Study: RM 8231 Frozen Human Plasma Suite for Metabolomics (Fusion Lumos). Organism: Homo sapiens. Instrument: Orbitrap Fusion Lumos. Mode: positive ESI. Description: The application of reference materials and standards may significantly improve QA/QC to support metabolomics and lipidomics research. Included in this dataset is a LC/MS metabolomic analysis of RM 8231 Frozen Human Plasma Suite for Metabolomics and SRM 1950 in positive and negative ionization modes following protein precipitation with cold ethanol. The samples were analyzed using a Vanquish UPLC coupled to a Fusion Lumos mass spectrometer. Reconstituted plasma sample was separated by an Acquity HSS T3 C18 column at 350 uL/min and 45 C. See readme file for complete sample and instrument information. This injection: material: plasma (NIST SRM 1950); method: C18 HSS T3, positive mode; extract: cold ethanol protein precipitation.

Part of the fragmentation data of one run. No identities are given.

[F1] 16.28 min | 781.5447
+++ (30-100%): 184.0726 | ++ (10-30%): 185.0759	186.0771	86.0957 | + (0-10%): 124.9990	60.0803	87.0992

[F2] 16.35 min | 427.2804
+++ (30-100%): 427.2802 | ++ (10-30%): 71.0849 | + (0-10%): 57.0695	161.0289	315.1562	69.0695	319.2820	85.1006	218.9507	240.9373

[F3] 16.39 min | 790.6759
+++ (30-100%): 184.0726	185.0758 | ++ (10-30%): 186.0771	86.0958	124.9991 | + (0-10%): 87.0991	60.0803	104.1064	187.0801

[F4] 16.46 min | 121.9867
+++ (30-100%): 57.9343 | ++ (10-30%): 107.9707 | + (0-10%): 59.9400	79.0536	94.0644	107.0721

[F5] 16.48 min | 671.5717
+++ (30-100%): 184.0724 | ++ (10-30%): 303.2283	86.0957	250.2519	671.5799 | + (0-10%): 375.2500	124.9989	335.2169	488.4790

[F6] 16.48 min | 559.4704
+++ (30-100%): 559.4727	95.0848 | ++ (10-30%): 81.0692	69.0694	109.1005	83.0849	93.0692	67.0537	107.0847	97.1006	149.1315	55.0538	121.1004	57.0694	135.1161	133.1008 | + (0-10%): 119.0847	305.2479	71.0850	163.1469	333.2790	319.2608	147.1158	175.1468	123.1163	541.4606	291.2309	161.1310	145.1006	137.1312	79.0539	199.1464	277.2167	131.0849	105.0693	424.4250

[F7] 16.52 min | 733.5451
+++ (30-100%): 184.0726	185.0759	186.0771 | ++ (10-30%): 86.0957 | + (0-10%): 124.9991	87.0991	60.0803	187.0803

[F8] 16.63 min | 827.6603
+++ (30-100%): 184.0726 | ++ (10-30%): 86.0958	146.9810 | + (0-10%): 124.9991	644.4742	95.0848	81.0692	67.0537	83.0849

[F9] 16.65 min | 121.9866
+++ (30-100%): 57.9343 | ++ (10-30%): 107.9707 | + (0-10%): 59.9400	79.0535	94.0643	107.0721

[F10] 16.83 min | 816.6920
+++ (30-100%): 184.0726 | ++ (10-30%): 185.0760	86.0957	186.0771	124.9991 | + (0-10%): 87.0991	60.0803

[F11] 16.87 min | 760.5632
+++ (30-100%): 184.0726	186.0772	185.0760 | ++ (10-30%): 86.0958 | + (0-10%): 187.0803	124.9991	87.0991	60.0804

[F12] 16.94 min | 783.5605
+++ (30-100%): 184.0726	185.0759 | ++ (10-30%): 186.0771	86.0957 | + (0-10%): 124.9991	87.0991	60.0803

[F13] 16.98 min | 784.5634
+++ (30-100%): 184.0726	186.0771	185.0759 | ++ (10-30%): 86.0958 | + (0-10%): 187.0801	124.9991	87.0992	60.0803

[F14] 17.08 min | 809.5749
+++ (30-100%): 184.0726	185.0761 | ++ (10-30%): 186.0771	86.0957 | + (0-10%): 124.9990	60.0803	87.0991

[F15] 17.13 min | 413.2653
+++ (30-100%): 413.2635	301.1404 | ++ (10-30%): 280.1281	189.0149 | + (0-10%): 184.0723	86.0958	171.0045	317.1763	264.2671	289.1329	228.0597	301.9790	335.0903	68.0999

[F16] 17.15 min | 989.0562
+++ (30-100%): 184.0724 | ++ (10-30%): 86.0957	104.1065 | + (0-10%): 214.7945

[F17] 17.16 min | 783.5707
+++ (30-100%): 184.0726 | ++ (10-30%): 185.0760	86.0958 | + (0-10%): 124.9991

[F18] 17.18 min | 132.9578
+++ (30-100%): 105.0031	86.9926	68.9820 | ++ (10-30%): 119.0188	123.0137	56.9421 | + (0-10%): 72.9370	101.0082	105.0697	104.9076	91.0238	90.9475

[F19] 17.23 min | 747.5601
+++ (30-100%): 184.0726	185.0759 | ++ (10-30%): 186.0771	86.0957	146.9810 | + (0-10%): 124.9990	87.0990	60.0804	187.0802	81.0692

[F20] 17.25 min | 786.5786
+++ (30-100%): 184.0726	186.0771	185.0760 | ++ (10-30%): 86.0957	124.9990	187.0803 | + (0-10%): 87.0991	60.0803	127.0033

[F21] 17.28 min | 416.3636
+++ (30-100%): 151.0742	152.0784 | ++ (10-30%): 150.0667	191.1058	192.1092 | + (0-10%): 153.0856	164.0819

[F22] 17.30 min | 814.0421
+++ (30-100%): 184.0726	86.0958 | ++ (10-30%): 124.9991 | + (0-10%): 502.3294	71.0723	104.1063	163.0149	60.0803	185.0759	81.0693

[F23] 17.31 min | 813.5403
+++ (30-100%): 184.0726	86.0957 | ++ (10-30%): 124.9990 | + (0-10%): 502.3294	71.0723	163.0148	104.1063	67.0537	60.0803

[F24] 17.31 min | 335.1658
+++ (30-100%): 321.2263	303.2161 | + (0-10%): 335.1671	333.1503

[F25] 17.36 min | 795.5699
+++ (30-100%): 184.0726 | ++ (10-30%): 86.0958	185.0760 | + (0-10%): 124.9991	60.0804

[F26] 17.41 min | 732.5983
+++ (30-100%): 184.0727 | ++ (10-30%): 185.0760	86.0958	186.0773 | + (0-10%): 124.9991	60.0803

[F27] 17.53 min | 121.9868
+++ (30-100%): 57.9344 | ++ (10-30%): 107.9708 | + (0-10%): 59.9400	89.9056

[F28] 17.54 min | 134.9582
+++ (30-100%): 56.9644	70.9798	88.9902 | ++ (10-30%): 107.0004 | + (0-10%): 84.9591	58.9422	74.9748

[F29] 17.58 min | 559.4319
+++ (30-100%): 559.4325 | ++ (10-30%): 104.1068 | + (0-10%): 86.0959	81.0692	69.0696	83.0851	97.1003	184.0731	95.0851

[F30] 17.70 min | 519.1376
+++ (30-100%): 299.0606	167.0544 | ++ (10-30%): 344.9750	91.0565	149.0437	73.0461	280.2627	239.0936	281.0506 | + (0-10%): 262.2524	415.0362	283.0292	359.0282	225.0414	223.0628	500.4792	107.9662	95.0848	181.0702	81.0695	69.0693	83.0846	281.2644	67.0535

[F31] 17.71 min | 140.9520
+++ (30-100%): 113.0181 | ++ (10-30%): 127.0338	99.0025	111.0224 | + (0-10%): 80.9921	97.0069	115.0534	78.9964	95.0077	60.9860	125.0381

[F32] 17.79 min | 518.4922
+++ (30-100%): 299.0605	167.0544 | ++ (10-30%): 344.9754	149.0438	91.0565	73.0461	280.2621	281.0504	415.0359 | + (0-10%): 239.0939	359.0274	500.4810	262.2520	283.0298	225.0415	223.0616	518.4947	104.1062	95.0847

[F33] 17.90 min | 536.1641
+++ (30-100%): 299.0606	167.0545 | ++ (10-30%): 149.0438	73.0462	344.9738	415.0359	281.0501	91.0568	239.0941 | + (0-10%): 300.0590	359.0280	51.9079	358.3863	223.0623	136.9563

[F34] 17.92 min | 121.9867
+++ (30-100%): 57.9344 | ++ (10-30%): 107.9707 | + (0-10%): 94.0644	56.9644	66.0414	59.9400	65.0381	95.0483	80.0488	67.0537

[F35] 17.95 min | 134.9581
+++ (30-100%): 84.9590	56.9643 | ++ (10-30%): 70.9797	102.9694 | + (0-10%): 88.9899	107.0001	79.0536	95.0484

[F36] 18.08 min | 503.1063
+++ (30-100%): 299.0608	167.0548	344.9755	149.0443 | ++ (10-30%): 73.0464	91.0569	415.0350	239.0939	359.0269	281.0507 | + (0-10%): 283.0294	264.2680	221.0836	326.9657

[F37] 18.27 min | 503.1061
+++ (30-100%): 299.0608	167.0548	344.9754 | ++ (10-30%): 91.0569	149.0443	73.0464	239.0941	415.0349	359.0275	281.0510 | + (0-10%): 264.2673	283.0299	221.0834	326.9666

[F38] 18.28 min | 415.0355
+++ (30-100%): 91.0566	344.9753	73.0461 | ++ (10-30%): 313.2036	415.0353	331.2142 | + (0-10%): 326.9649	295.1944	61.0100

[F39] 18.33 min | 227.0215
+++ (30-100%): 227.0200	55.0537	69.0692	84.9589	57.0693 | ++ (10-30%): 188.9716	216.9655	210.9889	171.1158	56.9643	198.9564	95.0848	174.9563	93.0690	81.0692	107.0843	143.0845	211.0089	67.0536	83.0845	79.0534	71.0848	192.9795	97.1007	212.9341	202.9508	144.9972	50.0568 | + (0-10%): 184.9391

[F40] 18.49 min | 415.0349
+++ (30-100%): 344.9750	91.0565	73.0461 | ++ (10-30%): 313.2037	415.0348	331.2143 | + (0-10%): 326.9654	295.1940
